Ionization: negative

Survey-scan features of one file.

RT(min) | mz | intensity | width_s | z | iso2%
6.07 | 103.920 | 1.2e1 | 4 | - | -
6.08 | 761.287 | 9.1e0 | 3 | - | -
6.08 | 218.872 | 8.1e0 | 4 | - | -
6.08 | 161.857 | 6.8e0 | 3 | - | -
6.09 | 134.989 | 8.1e0 | 3 | - | -
6.09 | 123.902 | 7.1e0 | 9 | - | -
6.10 | 137.007 | 4.4e1 | 4 | - | -
6.10 | 262.861 | 1.4e1 | 6 | - | -
6.11 | 141.866 | 7.0e0 | 4 | - | -
6.11 | 145.926 | 1.1e1 | 5 | - | -
6.12 | 677.113 | 1.3e1 | 5 | - | -
6.12 | 195.812 | 4.1e0 | 6 | - | -
6.13 | 494.107 | 3.1e1 | 3 | - | -
6.13 | 523.342 | 9.1e0 | 5 | - | -
6.13 | 133.014 | 6.5e0 | 7 | - | -
6.14 | 125.874 | 2.8e1 | 11 | - | -
6.14 | 115.921 | 2.0e1 | 6 | - | -
6.14 | 146.888 | 1.0e1 | 3 | - | -
6.14 | 178.861 | 1.0e1 | 4 | - | -
6.14 | 122.899 | 5.6e0 | 3 | - | -
6.14 | 157.861 | 5.1e0 | 5 | - | -
6.15 | 521.328 | 2.7e1 | 12 | - | -
6.15 | 442.130 | 1.1e1 | 4 | - | -
6.16 | 160.841 | 1.4e1 | 5 | - | -
6.16 | 134.898 | 6.8e0 | 3 | - | -
6.17 | 789.249 | 2.0e1 | 4 | - | -
6.17 | 218.867 | 9.1e0 | 3 | - | -
6.18 | 521.340 | 2.4e1 | 6 | - | -
6.18 | 146.939 | 1.1e1 | 4 | - | -
6.18 | 135.905 | 8.1e0 | 7 | - | -
6.18 | 573.110 | 5.1e0 | 4 | - | -
6.19 | 551.172 | 3.3e1 | 7 | - | -
6.19 | 661.237 | 6.1e0 | 6 | - | -
6.20 | 160.844 | 1.2e1 | 3 | - | -
6.22 | 205.847 | 5.1e0 | 7 | - | -
6.22 | 501.305 | 6.1e0 | 3 | - | -
6.23 | 172.831 | 2.2e1 | 7 | - | -
6.23 | 389.130 | 8.5e0 | 3 | - | -
6.23 | 577.297 | 6.4e0 | 4 | - | -
6.25 | 103.920 | 1.2e1 | 7 | - | -
